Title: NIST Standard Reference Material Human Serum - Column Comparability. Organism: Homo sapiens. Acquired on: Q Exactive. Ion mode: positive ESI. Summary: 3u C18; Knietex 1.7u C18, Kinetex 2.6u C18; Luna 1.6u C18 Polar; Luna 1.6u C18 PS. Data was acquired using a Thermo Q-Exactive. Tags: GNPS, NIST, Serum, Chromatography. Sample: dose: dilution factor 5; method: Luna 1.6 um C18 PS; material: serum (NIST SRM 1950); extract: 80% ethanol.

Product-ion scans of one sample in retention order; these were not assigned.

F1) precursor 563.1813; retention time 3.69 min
strong (>30%): 285.0989 303.1089
medium (5-30%): 130.0952 210.0524 129.0872
weak (<5%): 284.0968 286.1008 228.0626 304.1100 302.1078 279.9138

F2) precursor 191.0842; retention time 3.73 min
strong (>30%): 191.0841 167.9765 105.9628 139.9823 116.9664 166.9872
medium (5-30%): 123.9644 148.9766 123.9726 113.9637 128.0194 71.0607 131.9738 96.9954 146.0302
weak (<5%): 168.0247 169.9490 149.9534

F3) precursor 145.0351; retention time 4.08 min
strong (>30%): 84.9597 122.0191 121.9660 102.9701
medium (5-30%): 120.9807 62.9294 97.0075 118.9672 116.9719 90.0195
weak (<5%): 56.9652 109.1011 103.9554 138.9908 81.0143 100.1120 85.9631 145.0352

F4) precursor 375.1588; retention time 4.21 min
strong (>30%): 176.0817 375.1586
medium (5-30%): 148.0504 177.0854 148.0865
weak (<5%): 149.0543 178.0876

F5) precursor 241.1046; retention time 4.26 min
strong (>30%): 241.1034
medium (5-30%): 159.9695 141.9587 113.9639 71.0496 58.9897

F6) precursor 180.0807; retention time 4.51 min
strong (>30%): 180.0809 116.9719 56.9652 128.9505 146.9611 111.9684
medium (5-30%): 116.0020 139.9879 97.9914 129.9788 55.9349 157.9741 98.9610 123.0807 140.0680
weak (<5%): 134.0122 139.9625 114.9711

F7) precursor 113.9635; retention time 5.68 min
strong (>30%): 71.0293 72.9373 99.0059 80.0345
medium (5-30%): 90.0006 90.9476 91.0007 100.0056 83.0604 55.9348 108.9582 100.0245 91.0572
weak (<5%): 59.0607 113.9636 96.0806 108.0110 68.0497

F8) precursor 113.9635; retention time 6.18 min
strong (>30%): 71.0293 80.0345
medium (5-30%): 99.0059 90.0007 91.0007 72.9373 83.0604 100.0057 90.9476 55.9349 108.9582
weak (<5%): 100.0243 113.9636 91.0572 96.0806 72.0811 59.0607

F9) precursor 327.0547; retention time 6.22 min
strong (>30%): 184.0882 272.0125
medium (5-30%): 286.0286 185.0957 186.1040 294.8717 235.9143 54.0351

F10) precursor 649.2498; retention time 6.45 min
strong (>30%): 299.1381
medium (5-30%): 300.1428 326.1260 428.1546
weak (<5%): 299.1704 255.1140 497.3411 558.8322 327.1327 142.0295 215.9577

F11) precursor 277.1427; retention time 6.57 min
strong (>30%): 213.9224
medium (5-30%): 149.0231 231.9330 236.9382 201.9227 55.9348 183.9117 253.8795 169.9328 203.9383 215.9014 248.9024
weak (<5%): 219.9334 277.1438 197.8904 221.0809 55.0549 230.8905

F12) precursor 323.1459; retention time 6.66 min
strong (>30%): 323.1463
medium (5-30%): 90.9767 251.8892 251.1253
weak (<5%): 226.8934 250.9386 161.9214

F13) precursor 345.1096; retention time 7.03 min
strong (>30%): 226.8938 280.8666 219.0674 260.0937 195.0310 208.8834
medium (5-30%): 89.0594 226.8730 116.9720 304.2193 266.9576 99.9114 120.9025 71.0528 63.8914

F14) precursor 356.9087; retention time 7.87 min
strong (>30%): 90.9765 220.9340
medium (5-30%): 287.8847 288.9222 333.8517 223.0666 221.7427 163.1136 95.0861

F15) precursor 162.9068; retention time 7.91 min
strong (>30%): 105.0335
medium (5-30%): 84.9597 122.0708 123.0789 117.9791
weak (<5%): 81.0449 136.0865 140.0292 146.0715 95.0600 132.9671 139.9821 121.0759 72.9371

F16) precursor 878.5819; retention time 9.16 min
strong (>30%): 184.0733 146.9815 86.0965
medium (5-30%): 810.5941 627.5270
weak (<5%): 95.0856 185.0757 125.0002 81.0700 563.4654 542.0668 144.9460 266.1766 94.9477 88.0924 57.0701

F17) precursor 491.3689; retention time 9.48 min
strong (>30%): 491.3701
medium (5-30%): 268.1417 269.1473
weak (<5%): 211.0695 339.9995 318.6830 358.2567 252.0391 218.9756 407.4722 265.0636 55.8908

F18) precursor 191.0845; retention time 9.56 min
strong (>30%): 191.0837
medium (5-30%): 71.0606 96.9951 149.0815
weak (<5%): 148.0877 122.9641 105.9626 150.0767 150.1016 150.0656 123.9640 123.9722 128.0188 121.9552 58.0334 58.9871

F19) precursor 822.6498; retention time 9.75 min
strong (>30%): 184.0732 86.0964
medium (5-30%): 146.9816 638.5850 639.5864 124.9997 763.5747
weak (<5%): 185.0766 762.5740 71.0732

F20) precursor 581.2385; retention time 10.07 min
strong (>30%): 283.1069 241.0968
medium (5-30%): 253.0965 299.1369 295.1068 255.1128 284.1112 240.0891 226.0736
weak (<5%): 463.2118 213.1017 283.1379 297.1205 225.1021 229.0963 242.0999 57.9251 183.8260

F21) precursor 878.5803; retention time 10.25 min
strong (>30%): 184.0730 146.9817 86.0964
weak (<5%): 810.6001 109.1007 148.0549 85.1008 116.0204 62.0118

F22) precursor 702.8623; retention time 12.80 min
strong (>30%): 184.0732
medium (5-30%): 226.9514 185.0768 158.9643 86.0963 90.9767
weak (<5%): 124.9996 362.9262

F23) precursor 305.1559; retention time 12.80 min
strong (>30%): 305.1559
medium (5-30%): 80.0495 90.9766
weak (<5%): 69.9836 102.8758

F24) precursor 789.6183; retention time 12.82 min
strong (>30%): 184.0732
medium (5-30%): 86.0964 185.0767 124.9997
weak (<5%): 60.0811

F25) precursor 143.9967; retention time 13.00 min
strong (>30%): 79.0180 88.0231
medium (5-30%): 121.9661 56.9652 70.0128 84.9597
weak (<5%): 62.9294 102.9701 97.0284 120.9807 122.0192

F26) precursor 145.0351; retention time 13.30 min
strong (>30%): 122.0192 84.9598 121.9661
medium (5-30%): 102.9702 120.9808 62.9295 97.0076
weak (<5%): 118.9674 90.0196 56.9652 81.0145 103.9555 145.0354 98.0963 116.9716 138.9913 85.9632 55.9349

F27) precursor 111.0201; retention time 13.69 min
strong (>30%): 88.0042 97.0095 87.0041 88.0231 79.0180 56.9652
medium (5-30%): 98.0072 89.0019 96.0092 106.0147 70.0128
weak (<5%): 77.0130 70.9421 69.0450 60.0449 57.9352 77.9988

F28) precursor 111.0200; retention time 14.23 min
strong (>30%): 97.0094 88.0042 87.0040 88.0231 79.0179 56.9652
medium (5-30%): 89.0018 98.0071 96.0092 106.0147
weak (<5%): 70.0128 77.0130 57.9352

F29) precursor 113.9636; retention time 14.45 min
strong (>30%): 91.0573
medium (5-30%): 55.9349 72.9373 73.0470 90.9476 108.9583
weak (<5%): 113.9637 93.0366 71.0293 83.0604 79.0212 99.0061 88.9685
